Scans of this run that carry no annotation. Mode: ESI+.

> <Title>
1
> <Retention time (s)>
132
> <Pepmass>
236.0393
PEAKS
120.0791; 10
144.0449; 20
151.1213; 7
161.0474; 7
162.0545; 100
164.0708; 10
184.0067; 7
192.0365; 9
200.0027; 14
202.0167; 23

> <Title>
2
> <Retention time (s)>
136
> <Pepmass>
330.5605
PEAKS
144.0445; 6
162.0548; 100
163.0576; 10
202.0173; 18
208.0603; 11
220.0302; 8
238.0381; 8
246.0068; 27
264.0180; 23
282.0281; 24

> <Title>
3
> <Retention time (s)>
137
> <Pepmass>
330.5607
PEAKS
162.0550; 100
163.0579; 10
202.0178; 19
208.0586; 9
220.0287; 10
236.0252; 7
238.0396; 8
246.0073; 18
264.0178; 23
282.0286; 22

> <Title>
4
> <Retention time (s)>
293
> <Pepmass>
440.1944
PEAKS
117.0330; 14
123.0415; 6
145.0281; 48
149.0604; 9
177.0548; 100
178.0582; 14
307.0975; 9
325.1047; 20
337.2322; 14
351.0850; 12

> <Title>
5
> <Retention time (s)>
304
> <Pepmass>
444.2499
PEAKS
122.0603; 19
124.0762; 8
138.0916; 100
139.0939; 10
140.1069; 17
207.1490; 17
251.1756; 52
279.1723; 7
429.2313; 9
444.2476; 17

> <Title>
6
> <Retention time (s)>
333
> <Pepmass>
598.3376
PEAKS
146.0600; 10
162.0549; 100
163.0580; 12
190.0499; 43
191.0529; 5
208.0602; 56
209.0642; 6
355.2632; 6

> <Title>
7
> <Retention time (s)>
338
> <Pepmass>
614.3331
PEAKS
162.0549; 100
163.0587; 12
206.0449; 16
224.0551; 12
355.2633; 25
356.2659; 6

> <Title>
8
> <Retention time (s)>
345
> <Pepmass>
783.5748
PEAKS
309.2578; 58
310.2613; 12
337.2528; 21
355.2638; 91
356.2666; 26
357.2774; 10
373.2737; 100
374.2782; 29
391.2840; 39
392.2878; 14

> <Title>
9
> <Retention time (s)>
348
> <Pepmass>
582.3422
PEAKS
146.0596; 100
147.0635; 9
162.0549; 13
174.0542; 57
175.0567; 8
190.0494; 5
192.0657; 64
193.0683; 7
208.0611; 6
355.2616; 9

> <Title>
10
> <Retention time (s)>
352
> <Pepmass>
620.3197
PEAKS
230.0425; 100
231.0453; 12
393.9698; 17
413.2673; 34
455.9869; 14
475.9944; 20
477.9899; 33
540.0051; 91
558.0180; 28
620.3192; 81

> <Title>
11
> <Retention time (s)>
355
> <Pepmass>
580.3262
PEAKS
146.0597; 100
162.0548; 91
174.0541; 54
190.0499; 40
192.0654; 65
208.0603; 58
271.1798; 12
335.2174; 11
355.2637; 86
356.2676; 25

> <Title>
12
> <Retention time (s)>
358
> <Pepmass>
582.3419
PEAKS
123.0420; 7
146.0599; 100
147.0634; 7
162.0549; 30
174.0540; 57
175.0580; 6
190.0495; 12
192.0660; 56
208.0599; 18
355.2623; 11

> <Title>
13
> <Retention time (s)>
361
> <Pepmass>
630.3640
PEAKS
227.1546; 43
228.1569; 8
261.1387; 54
262.1417; 13
374.2226; 100
375.2256; 27
402.2172; 50
403.2206; 14
515.3019; 18
516.3046; 8

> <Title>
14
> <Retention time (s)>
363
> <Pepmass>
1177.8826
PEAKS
339.2682; 10
357.2791; 100
358.2820; 44
359.2852; 5
375.2892; 30
376.2926; 8
767.5817; 5
785.5918; 23
786.5955; 13

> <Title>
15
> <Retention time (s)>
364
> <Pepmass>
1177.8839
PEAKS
339.2683; 6
357.2789; 100
358.2823; 26
375.2890; 17
376.2926; 5
785.5912; 13
786.5946; 7

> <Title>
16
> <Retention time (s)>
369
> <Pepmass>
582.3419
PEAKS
128.0490; 4
146.0597; 100
147.0632; 10
174.0544; 67
175.0576; 9
192.0650; 86
193.0679; 12
245.1530; 5
355.2628; 64
356.2666; 17

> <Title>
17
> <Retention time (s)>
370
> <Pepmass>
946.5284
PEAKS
263.1393; 93
315.1698; 90
412.2231; 73
462.2388; 100
525.3068; 57
541.3382; 52
569.3332; 64
577.3024; 73
716.4014; 70
831.4641; 63

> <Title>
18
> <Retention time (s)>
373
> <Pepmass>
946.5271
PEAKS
263.1390; 87
287.1748; 54
315.1720; 91
412.2259; 63
428.2547; 58
462.2378; 100
525.3073; 41
569.3320; 50
577.3027; 62
716.4025; 50

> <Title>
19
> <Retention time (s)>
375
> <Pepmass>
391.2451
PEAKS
91.0538; 5
109.1010; 4
110.0719; 6
123.0789; 5
149.0236; 4
149.1319; 4
159.1167; 7
193.0842; 4
333.1699; 4
391.2434; 100

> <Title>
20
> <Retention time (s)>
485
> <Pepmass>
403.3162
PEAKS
97.0650; 6
121.0629; 7
123.0404; 7
137.0567; 8
139.0737; 7
197.0767; 10
255.1144; 9
347.2517; 9
401.3023; 6
403.3160; 100

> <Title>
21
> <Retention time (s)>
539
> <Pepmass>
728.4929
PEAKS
123.0415; 6
133.0855; 3
137.0574; 4
181.0821; 3
197.0760; 3
211.0934; 3
237.1076; 3
253.1025; 3
329.1541; 3
728.4919; 100

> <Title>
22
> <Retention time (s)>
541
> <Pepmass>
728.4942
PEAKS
123.0410; 12
133.0836; 5
181.0820; 9
197.0767; 7
209.0783; 8
253.1015; 6
255.1210; 5
329.1535; 7
447.2863; 5
728.4913; 100

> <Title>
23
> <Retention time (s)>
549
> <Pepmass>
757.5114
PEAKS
89.0596; 2
123.0409; 4
133.0848; 2
181.0812; 2
197.0782; 2
237.1082; 2
255.1177; 2
389.2502; 2
447.2888; 2
757.5112; 100

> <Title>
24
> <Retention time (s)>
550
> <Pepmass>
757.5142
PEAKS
89.0596; 2
123.0410; 5
133.0837; 3
137.0549; 2
177.1122; 2
197.0759; 2
209.0773; 3
211.0934; 2
381.1866; 2
757.5114; 100

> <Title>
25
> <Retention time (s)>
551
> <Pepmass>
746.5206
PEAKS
117.0898; 82
123.0404; 91
175.1320; 59
181.0794; 61
197.0746; 85
237.1078; 63
389.2483; 83
447.2910; 100
505.3332; 82
563.3711; 58

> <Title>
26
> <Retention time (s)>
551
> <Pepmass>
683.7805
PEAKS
123.0408; 16
137.0564; 13
181.0805; 10
195.0970; 10
197.0778; 13
237.1066; 11
255.1185; 11
295.1475; 11
325.1581; 12
683.7769; 100

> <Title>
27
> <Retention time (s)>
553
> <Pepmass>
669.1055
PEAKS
123.0412; 15
133.0852; 6
137.0564; 6
181.0820; 7
195.0957; 9
209.0764; 8
223.0908; 6
253.1006; 7
255.1179; 11
669.1005; 100

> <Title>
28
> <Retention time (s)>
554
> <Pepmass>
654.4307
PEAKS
123.0415; 14
181.0822; 6
195.0961; 8
197.0784; 7
209.0791; 7
251.1232; 6
323.1432; 6
329.1568; 7
353.1559; 6
654.4254; 100

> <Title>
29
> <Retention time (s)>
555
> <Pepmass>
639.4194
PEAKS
123.0400; 16
179.0655; 8
181.0813; 9
193.0814; 6
197.0753; 6
209.0763; 8
237.1082; 6
255.1145; 6
269.1328; 6
639.4158; 100

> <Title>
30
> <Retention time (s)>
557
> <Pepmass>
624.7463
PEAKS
477.9857; 4
540.0009; 11
622.0224; 100
623.0245; 17

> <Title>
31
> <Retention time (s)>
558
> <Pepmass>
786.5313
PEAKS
117.0898; 2
123.0409; 4
133.0844; 2
137.0565; 2
197.0766; 2
621.4123; 2
783.5281; 2
783.8597; 2
784.2023; 2
786.5309; 100

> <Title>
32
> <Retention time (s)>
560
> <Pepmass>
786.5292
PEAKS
117.0894; 2
123.0416; 2
133.0844; 2
197.0744; 2
237.1069; 2
447.2893; 2
563.3700; 2
621.4118; 2
783.5247; 2
786.5302; 100

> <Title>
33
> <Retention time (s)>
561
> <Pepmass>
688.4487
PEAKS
123.0412; 15
137.0560; 12
179.0666; 5
181.0811; 7
195.0973; 6
197.0765; 6
255.1171; 5
313.1590; 6
329.1529; 10
688.4459; 100

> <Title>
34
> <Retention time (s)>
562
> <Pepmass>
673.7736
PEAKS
123.0392; 8
137.0557; 6
181.0806; 7
195.0963; 7
197.0749; 7
209.0744; 6
255.1191; 5
311.1434; 6
329.1527; 7
673.7704; 100

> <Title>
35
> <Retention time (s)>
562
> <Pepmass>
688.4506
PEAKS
123.0403; 10
137.0565; 8
181.0794; 5
197.0740; 7
237.1060; 6
253.1007; 5
255.1117; 5
329.1556; 6
355.0669; 7
688.4452; 100

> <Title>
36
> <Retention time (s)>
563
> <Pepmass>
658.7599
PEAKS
117.0898; 6
123.0393; 9
137.0527; 5
181.0798; 7
195.0943; 6
209.0744; 5
237.1069; 6
255.1152; 6
329.1505; 7
658.7562; 100

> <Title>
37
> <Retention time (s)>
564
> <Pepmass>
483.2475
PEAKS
123.0390; 100
179.0644; 35
181.0800; 46
209.0777; 31
223.0921; 31
235.1262; 31
237.1042; 69
255.1152; 31
481.2352; 31
483.2465; 36

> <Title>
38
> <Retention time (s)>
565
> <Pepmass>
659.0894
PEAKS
123.0378; 7
137.0536; 4
181.0791; 5
197.0725; 5
209.0736; 5
237.1030; 4
255.1132; 5
329.1491; 7
657.4868; 4
659.0881; 100

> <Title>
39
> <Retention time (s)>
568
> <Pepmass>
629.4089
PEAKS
123.0392; 8
137.0549; 5
181.0787; 5
195.0947; 4
197.0719; 4
209.0748; 5
255.1134; 5
311.1397; 4
329.1526; 5
629.4040; 100

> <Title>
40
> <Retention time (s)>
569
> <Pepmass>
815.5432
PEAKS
123.0390; 1
133.0828; 1
137.0540; 1
186.1193; 1
389.2445; 2
447.2845; 2
505.3234; 2
563.3658; 1
621.4067; 1
815.5403; 100

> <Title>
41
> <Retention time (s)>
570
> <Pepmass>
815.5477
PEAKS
117.0901; 1
123.0399; 1
137.0550; 1
175.1298; 1
389.2471; 1
447.2864; 2
505.3316; 1
621.4132; 1
679.4490; 1
815.5474; 100

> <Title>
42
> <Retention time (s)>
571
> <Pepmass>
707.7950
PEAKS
123.0385; 5
133.0849; 5
137.0551; 3
181.0806; 5
197.0751; 3
209.0733; 3
237.1085; 3
255.1176; 4
329.1527; 6
707.7917; 100

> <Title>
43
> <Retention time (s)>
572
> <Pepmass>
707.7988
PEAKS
117.0898; 3
123.0405; 6
133.0856; 3
137.0564; 3
181.0825; 5
193.0815; 3
197.0772; 5
237.1085; 4
329.1534; 4
707.7949; 100

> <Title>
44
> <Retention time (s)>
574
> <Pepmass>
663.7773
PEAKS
123.0408; 9
137.0568; 6
193.0833; 5
197.0758; 6
209.0790; 5
211.0915; 5
255.1177; 5
329.1553; 5
495.2561; 4
663.7697; 100

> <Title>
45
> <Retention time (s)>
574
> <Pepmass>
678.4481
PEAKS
123.0409; 5
137.0560; 3
181.0834; 3
197.0759; 5
209.0773; 4
255.1176; 3
329.1543; 3
675.4269; 3
675.6773; 3
678.4447; 100

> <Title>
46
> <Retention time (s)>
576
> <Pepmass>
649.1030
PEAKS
97.0661; 4
123.0414; 12
137.0566; 5
181.0824; 6
193.0818; 5
195.0968; 5
197.0760; 6
255.1187; 6
329.1549; 8
649.0949; 100

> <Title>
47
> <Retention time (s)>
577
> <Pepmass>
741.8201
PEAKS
89.0591; 3
123.0407; 3
133.0852; 3
137.0563; 3
181.0823; 4
195.0989; 3
197.0765; 3
209.0767; 3
255.1196; 3
741.8191; 100

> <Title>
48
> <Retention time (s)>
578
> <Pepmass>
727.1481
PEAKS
123.0409; 5
133.0844; 2
137.0567; 3
181.0814; 3
195.0991; 2
197.0778; 3
209.0758; 3
221.1152; 2
385.1780; 2
727.1439; 100

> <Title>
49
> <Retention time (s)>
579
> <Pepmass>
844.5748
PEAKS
117.0898; 2
123.0402; 1
175.1331; 1
447.2895; 2
505.3324; 2
563.3713; 2
621.4149; 2
679.4537; 1
795.5363; 1
844.5744; 100

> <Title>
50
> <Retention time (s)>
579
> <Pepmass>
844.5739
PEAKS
117.0901; 1
123.0406; 1
175.1314; 1
233.1730; 1
389.2476; 1
447.2898; 2
505.3322; 2
563.3746; 1
621.4119; 1
844.5744; 100

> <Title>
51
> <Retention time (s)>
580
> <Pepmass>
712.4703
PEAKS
123.0405; 5
133.0853; 3
137.0564; 3
181.0839; 3
197.0773; 3
211.0928; 2
237.1064; 3
255.1186; 3
329.1559; 3
712.4697; 100

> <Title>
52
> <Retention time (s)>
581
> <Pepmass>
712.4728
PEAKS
123.0404; 6
137.0568; 4
181.0823; 3
197.0785; 4
209.0763; 3
223.0912; 3
255.1181; 3
329.1569; 3
341.1558; 2
712.4696; 100

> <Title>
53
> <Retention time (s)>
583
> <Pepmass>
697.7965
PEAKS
117.0895; 3
123.0415; 4
137.0560; 3
181.0820; 3
195.0971; 2
197.0762; 3
209.0782; 3
223.0926; 2
329.1550; 3
697.7934; 100

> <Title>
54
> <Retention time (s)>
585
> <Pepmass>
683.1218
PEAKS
123.0400; 5
133.0844; 3
137.0550; 4
195.0953; 4
197.0777; 3
211.0921; 3
223.0918; 3
237.1067; 3
255.1188; 4
683.1166; 100

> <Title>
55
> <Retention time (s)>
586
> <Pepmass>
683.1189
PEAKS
87.0438; 2
117.0897; 3
123.0400; 4
181.0809; 2
193.0837; 2
197.0774; 3
255.1165; 3
329.1543; 2
369.1851; 2
683.1159; 100

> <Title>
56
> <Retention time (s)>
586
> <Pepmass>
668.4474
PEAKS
117.0905; 3
123.0401; 8
137.0561; 3
181.0807; 3
197.0758; 3
209.0767; 4
237.1070; 4
255.1177; 4
329.1541; 3
668.4403; 100

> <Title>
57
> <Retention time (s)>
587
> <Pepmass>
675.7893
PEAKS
123.0408; 100
181.0816; 62
197.0765; 47
209.0775; 41
255.1166; 43
325.1569; 36
329.1527; 55
389.2473; 37
461.2824; 51
673.5278; 46

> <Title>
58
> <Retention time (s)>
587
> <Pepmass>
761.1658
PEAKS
89.0593; 2
123.0411; 4
133.0838; 3
137.0566; 3
177.1102; 2
181.0803; 2
197.0762; 3
237.1072; 2
255.1173; 2
761.1640; 100

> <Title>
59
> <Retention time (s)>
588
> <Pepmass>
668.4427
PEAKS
117.0902; 2
123.0404; 4
137.0549; 3
181.0799; 4
193.0806; 4
195.0975; 3
197.0767; 3
237.1071; 2
255.1174; 3
668.4385; 100

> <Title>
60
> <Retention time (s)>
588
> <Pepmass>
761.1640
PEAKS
123.0405; 5
133.0839; 2
177.1108; 3
181.0801; 3
197.0748; 3
237.1066; 2
255.1195; 2
759.4767; 3
759.5858; 2
761.1619; 100

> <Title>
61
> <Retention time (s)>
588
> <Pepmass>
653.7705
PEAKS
117.0911; 4
123.0403; 6
137.0552; 5
181.0818; 4
197.0773; 4
211.0903; 3
255.1157; 4
295.1485; 5
329.1524; 5
653.7634; 100

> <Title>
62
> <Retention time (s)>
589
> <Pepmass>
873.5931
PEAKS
117.0898; 2
175.1307; 2
389.2457; 1
447.2863; 2
505.3293; 2
563.3696; 2
621.4119; 1
679.4516; 2
737.4916; 1
873.5905; 100

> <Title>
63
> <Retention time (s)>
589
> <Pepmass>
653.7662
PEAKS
117.0891; 2
123.0405; 4
137.0554; 3
175.1301; 3
197.0759; 3
209.0759; 3
255.1170; 3
295.1456; 3
329.1543; 3
653.7620; 100

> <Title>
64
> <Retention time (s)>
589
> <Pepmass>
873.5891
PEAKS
117.0897; 1
175.1314; 1
389.2452; 1
447.2863; 2
505.3289; 2
563.3683; 2
621.4109; 2
679.4529; 2
737.4891; 1
873.5893; 100

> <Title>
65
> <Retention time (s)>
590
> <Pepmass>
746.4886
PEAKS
117.0893; 2
123.0404; 4
137.0576; 2
181.0811; 3
197.0755; 3
209.0754; 2
255.1165; 2
329.1537; 4
385.1750; 2
746.4858; 100

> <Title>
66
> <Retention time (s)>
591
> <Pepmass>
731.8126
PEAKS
117.0894; 2
123.0401; 4
137.0560; 3
181.0807; 2
197.0753; 3
237.1065; 2
295.1464; 2
385.1754; 2
729.5928; 2
731.8105; 100

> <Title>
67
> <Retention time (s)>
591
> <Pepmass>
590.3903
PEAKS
123.0400; 13
181.0802; 7
197.0771; 7
255.1166; 6
329.1528; 8
587.4855; 14
587.5372; 20
588.4929; 7
588.5362; 8
590.3890; 100

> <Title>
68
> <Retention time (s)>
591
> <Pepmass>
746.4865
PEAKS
123.0402; 4
133.0848; 2
137.0555; 3
177.1101; 2
181.0813; 3
197.0758; 3
223.0880; 2
255.1191; 3
369.1829; 2
746.4859; 100

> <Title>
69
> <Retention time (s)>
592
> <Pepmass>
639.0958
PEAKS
117.0891; 4
123.0395; 4
137.0551; 4
181.0813; 3
209.0762; 3
237.1064; 4
329.1514; 4
635.6563; 3
637.3039; 3
639.0874; 100

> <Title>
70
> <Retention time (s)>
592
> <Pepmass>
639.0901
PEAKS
123.0395; 5
137.0559; 3
181.0796; 4
197.0750; 3
209.0753; 3
211.0891; 3
295.1473; 3
329.1508; 3
389.2480; 3
639.0865; 100

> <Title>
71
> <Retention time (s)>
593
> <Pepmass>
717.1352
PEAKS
117.0898; 2
123.0403; 4
137.0543; 2
193.0786; 2
197.0751; 2
237.1050; 2
329.1499; 2
715.4482; 3
715.5675; 3
717.1337; 100

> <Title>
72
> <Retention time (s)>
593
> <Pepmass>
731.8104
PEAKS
117.0884; 2
123.0396; 4
137.0560; 2
195.0962; 2
197.0738; 2
237.1061; 2
255.1167; 3
329.1514; 2
729.5541; 2
731.8082; 100

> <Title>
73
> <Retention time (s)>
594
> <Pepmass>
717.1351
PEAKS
123.0393; 4
133.0845; 2
137.0556; 2
181.0803; 2
193.0781; 2
197.0746; 3
255.1158; 2
669.3951; 2
715.5537; 2
717.1330; 100

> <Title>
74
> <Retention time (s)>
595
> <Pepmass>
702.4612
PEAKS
123.0402; 5
137.0550; 4
181.0801; 3
197.0750; 3
209.0753; 3
237.1067; 3
329.1526; 4
385.1800; 2
699.5438; 3
702.4567; 100

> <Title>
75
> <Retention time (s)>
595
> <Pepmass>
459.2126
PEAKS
123.0398; 100
137.0553; 53
179.0639; 25
181.0801; 44
183.0578; 31
193.0812; 22
195.0977; 39
197.0754; 42
237.1046; 25
255.1156; 67

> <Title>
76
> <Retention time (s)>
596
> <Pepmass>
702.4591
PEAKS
123.0394; 4
137.0554; 3
181.0797; 2
193.0802; 2
195.0934; 2
197.0742; 3
209.0742; 2
211.0870; 2
255.1131; 2
702.4563; 100

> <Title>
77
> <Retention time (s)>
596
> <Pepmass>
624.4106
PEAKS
477.9798; 4
539.9954; 11
622.0164; 100
624.4083; 11

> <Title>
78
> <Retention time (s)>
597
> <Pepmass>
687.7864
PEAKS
117.0887; 3
123.0397; 6
137.0553; 3
197.0745; 4
237.1067; 3
255.1136; 4
329.1511; 6
685.4204; 4
685.5513; 5
687.7816; 100

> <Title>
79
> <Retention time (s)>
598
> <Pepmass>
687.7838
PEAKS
123.0392; 3
137.0549; 3
193.0793; 2
195.0955; 3
237.1046; 2
255.1137; 3
329.1492; 2
685.4215; 3
685.5513; 4
687.7802; 100

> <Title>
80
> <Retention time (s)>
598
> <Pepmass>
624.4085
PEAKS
477.9781; 5
539.9948; 11
622.0156; 100
624.4081; 12

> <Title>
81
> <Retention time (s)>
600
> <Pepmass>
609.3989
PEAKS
123.0397; 4
137.0552; 3
181.0785; 2
193.0797; 2
197.0738; 3
255.1144; 2
307.1449; 2
389.2380; 2
447.2811; 3
609.3970; 100

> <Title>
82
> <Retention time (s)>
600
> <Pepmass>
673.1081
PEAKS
123.0386; 3
137.0543; 3
181.0787; 3
197.0750; 3
209.0737; 3
329.1487; 4
385.1745; 2
671.4164; 3
671.5424; 3
673.1044; 100

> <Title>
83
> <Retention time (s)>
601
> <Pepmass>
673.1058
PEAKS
117.0876; 2
123.0389; 3
137.0544; 2
181.0776; 2
197.0737; 2
255.1160; 2
329.1478; 3
671.4244; 4
671.5361; 2
673.1042; 100

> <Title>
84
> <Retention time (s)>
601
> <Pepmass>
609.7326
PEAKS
123.0387; 4
137.0537; 2
179.0640; 2
193.0787; 3
195.0971; 2
197.0722; 2
237.1040; 2
447.2801; 2
505.3232; 2
609.7313; 100

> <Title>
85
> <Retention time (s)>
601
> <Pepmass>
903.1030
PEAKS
186.1197; 1
389.2415; 1
447.2818; 1
563.3623; 1
621.4037; 2
679.4438; 2
737.4905; 1
795.5218; 1
901.5948; 2
903.1024; 100

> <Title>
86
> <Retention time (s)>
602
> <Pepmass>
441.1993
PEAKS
121.0595; 24
123.0391; 100
137.0537; 24
179.0644; 30
181.0786; 40
193.0774; 26
197.0738; 24
209.0720; 25
237.1056; 54
255.1141; 29

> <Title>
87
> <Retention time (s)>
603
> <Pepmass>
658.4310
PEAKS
117.0893; 3
123.0380; 5
137.0527; 4
197.0731; 5
209.0733; 3
255.1161; 2
329.1508; 4
341.1467; 3
655.5437; 2
658.4276; 100

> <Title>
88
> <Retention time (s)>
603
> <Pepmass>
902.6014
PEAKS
447.2820; 2
505.3208; 2
563.3600; 1
621.4051; 2
679.4447; 2
843.5374; 1
843.8757; 2
844.2057; 2
844.5411; 2
902.5995; 100

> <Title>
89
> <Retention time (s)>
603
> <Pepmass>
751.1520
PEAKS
89.0580; 2
123.0387; 3
133.0825; 2
137.0544; 2
181.0796; 2
197.0732; 1
255.1137; 1
403.1862; 1
447.2734; 2
751.1498; 100

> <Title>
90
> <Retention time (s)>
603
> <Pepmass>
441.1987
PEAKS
123.0386; 100
137.0546; 38
181.0795; 45
193.0789; 34
195.0944; 39
197.0735; 46
209.0733; 47
237.1033; 51
255.1142; 36
439.2155; 34

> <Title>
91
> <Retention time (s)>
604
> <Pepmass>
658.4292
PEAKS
123.0385; 5
137.0540; 3
181.0797; 3
193.0782; 2
195.0937; 2
197.0737; 2
255.1150; 2
329.1484; 3
655.5480; 2
658.4268; 100

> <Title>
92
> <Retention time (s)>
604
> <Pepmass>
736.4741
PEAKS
117.0903; 2
123.0391; 3
133.0819; 2
137.0531; 2
197.0743; 2
211.0883; 2
255.1159; 2
329.1489; 2
403.1848; 2
736.4737; 100

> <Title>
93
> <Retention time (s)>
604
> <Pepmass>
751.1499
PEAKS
89.0590; 2
115.0730; 2
123.0377; 2
133.0819; 2
137.0528; 2
195.0977; 2
197.0741; 2
329.1481; 2
403.1819; 2
751.1487; 100

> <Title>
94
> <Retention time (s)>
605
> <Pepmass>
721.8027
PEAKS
123.0393; 4
137.0541; 3
197.0737; 4
255.1135; 2
329.1509; 3
718.9516; 3
719.1946; 5
719.4495; 5
719.6921; 2
721.7991; 100

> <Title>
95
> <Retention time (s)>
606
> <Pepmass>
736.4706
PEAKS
89.0579; 1
123.0373; 2
133.0807; 2
137.0527; 2
181.0784; 2
197.0723; 2
209.0749; 1
255.1130; 1
447.2753; 1
736.4705; 100

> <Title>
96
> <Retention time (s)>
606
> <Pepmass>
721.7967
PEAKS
123.0379; 2
137.0528; 2
181.0773; 2
197.0718; 2
237.1016; 2
255.1130; 2
329.1495; 2
719.1973; 2
719.4474; 3
721.7955; 100

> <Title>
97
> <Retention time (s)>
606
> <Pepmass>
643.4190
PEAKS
123.0381; 7
137.0534; 5
181.0798; 4
193.0771; 3
195.0925; 3
197.0716; 3
209.0734; 4
237.1032; 3
329.1460; 6
643.4139; 100

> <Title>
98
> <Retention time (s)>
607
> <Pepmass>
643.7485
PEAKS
123.0372; 7
137.0526; 4
181.0776; 3
193.0764; 4
195.0911; 3
197.0718; 4
209.0707; 4
211.0866; 3
329.1453; 5
643.7452; 100

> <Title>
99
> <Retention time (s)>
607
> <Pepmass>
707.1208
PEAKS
123.0366; 3
137.0526; 2
175.1262; 2
181.0786; 3
197.0725; 3
209.0705; 2
329.1449; 4
403.1808; 2
705.3394; 2
707.1174; 100

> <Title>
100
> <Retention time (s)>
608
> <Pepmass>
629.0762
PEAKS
123.0366; 6
181.0778; 4
193.0770; 3
195.0936; 3
253.0968; 3
255.1091; 4
329.1462; 5
627.3898; 4
627.5075; 4
629.0710; 100

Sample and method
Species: Mus musculus
Acquired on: maXis
Preparation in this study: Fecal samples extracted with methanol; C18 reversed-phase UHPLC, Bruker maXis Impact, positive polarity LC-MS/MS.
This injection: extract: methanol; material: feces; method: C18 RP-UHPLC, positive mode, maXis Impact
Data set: SEED Mouse Fecal
